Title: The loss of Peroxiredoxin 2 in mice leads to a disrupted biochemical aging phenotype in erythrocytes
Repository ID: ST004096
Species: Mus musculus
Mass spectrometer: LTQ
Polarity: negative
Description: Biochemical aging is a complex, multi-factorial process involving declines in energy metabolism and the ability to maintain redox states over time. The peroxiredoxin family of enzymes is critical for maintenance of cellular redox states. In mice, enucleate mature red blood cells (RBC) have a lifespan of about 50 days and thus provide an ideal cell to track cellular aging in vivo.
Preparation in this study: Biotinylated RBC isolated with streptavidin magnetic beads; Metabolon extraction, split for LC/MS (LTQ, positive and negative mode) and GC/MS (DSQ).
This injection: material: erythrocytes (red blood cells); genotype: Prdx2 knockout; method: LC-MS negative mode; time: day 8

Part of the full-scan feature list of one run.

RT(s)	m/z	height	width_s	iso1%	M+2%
223	433.4	1.3e3	10	-	-
224	399.7	1.3e3	2	-	-
224	272.8	1.5e3	4	-	-
224	500.0	1.4e3	6	-	-
224	374.7	1.4e3	10	-	-
224	478.5	1.3e3	8	-	-
225	234.1	1.6e3	10	-	-
225	411.7	1.5e3	3	-	-
225	541.6	1.4e3	4	-	-
225	368.4	1.4e3	5	-	-
225	469.4	1.4e3	3	-	-
225	346.9	1.3e3	6	-	-
225	394.4	1.3e3	8	-	-
225	446.9	3.6e3	3	32	-
225	461.8	1.4e3	5	-	-
225	625.1	1.4e3	3	60	-
225	439.6	1.4e3	2	-	-
225	464.7	1.4e3	2	-	-
225	371.3	1.3e3	3	-	-
226	330.8	2.7e3	6	-	-
226	329.8	2.2e3	3	-	-
226	348.4	2.0e3	5	-	-
226	398.8	1.9e3	8	-	-
226	267.4	1.9e3	5	-	-
226	493.9	1.3e3	2	-	-
226	379.3	1.3e3	6	-	-
226	440.7	2.1e3	9	-	-
226	462.5	1.7e3	11	-	-
226	413.0	1.4e3	3	-	-
226	302.1	1.3e3	3	-	-
226	502.2	2.0e3	2	-	-
226	468.4	1.4e3	10	-	-
226	458.7	1.4e3	4	-	-
226	357.8	1.4e3	17	-	-
227	144.4	7.9e3	5	-	-
227	231.1	3.5e3	17	-	-
227	208.4	2.1e3	5	-	-
227	396.6	1.8e3	10	-	-
227	331.6	1.5e3	8	-	-
227	335.9	1.4e3	7	-	-
